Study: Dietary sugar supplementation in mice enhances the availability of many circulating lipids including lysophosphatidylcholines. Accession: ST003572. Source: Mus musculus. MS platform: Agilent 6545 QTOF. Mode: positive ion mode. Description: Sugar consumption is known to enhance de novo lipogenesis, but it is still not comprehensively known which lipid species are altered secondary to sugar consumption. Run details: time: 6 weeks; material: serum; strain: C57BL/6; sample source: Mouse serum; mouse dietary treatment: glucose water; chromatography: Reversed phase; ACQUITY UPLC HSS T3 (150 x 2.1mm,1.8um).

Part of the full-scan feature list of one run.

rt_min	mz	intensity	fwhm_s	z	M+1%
1.36	232.2	1.4e3	6	-	-
1.36	446.3	1.1e3	6	-	-
1.36	490.3	1.0e3	6	1	26
1.36	179.1	9.8e2	3	-	-
1.36	534.3	8.7e2	5	-	-
1.36	341.1	8.7e2	6	-	-
1.36	183.1	7.9e2	8	-	-
1.36	740.5	7.8e2	6	-	-
1.36	197.2	7.5e2	4	-	-
1.36	666.4	6.6e2	5	-	-
1.36	224.1	6.4e2	5	-	-
1.36	187.1	5.6e2	4	-	-
1.36	172.1	4.6e2	6	-	-
1.36	252.2	4.3e2	3	-	-
1.36	340.2	4.2e2	6	-	-
1.36	279.1	3.9e2	5	-	-
1.36	784.5	3.8e2	4	-	-
1.36	268.2	3.2e2	3	-	-
1.36	710.4	3.2e2	3	-	-
1.36	892.5	2.5e2	7	-	-
1.37	164.1	1.7e3	4	-	-
1.37	203.1	1.6e3	3	-	-
1.37	166.1	1.5e3	4	-	-
1.37	169.1	1.3e3	4	-	-
1.37	402.2	1.1e3	6	-	-
1.37	433.3	1.1e3	3	-	-
1.37	153.1	9.2e2	9	-	-
1.37	216.2	8.8e2	2	-	-
1.37	169.1	8.1e2	6	-	-
1.37	156.1	8.0e2	4	-	-
1.37	181.1	7.8e2	6	-	-
1.37	197.1	6.8e2	6	-	-
1.37	170.0	6.5e2	6	-	-
1.37	193.1	5.5e2	3	-	-
1.37	213.1	5.5e2	10	-	-
1.37	198.1	5.1e2	5	-	-
1.37	208.1	4.6e2	8	-	-
1.37	237.2	4.3e2	6	-	-
1.37	430.3	3.9e2	4	-	-
1.37	551.3	3.7e2	5	-	-
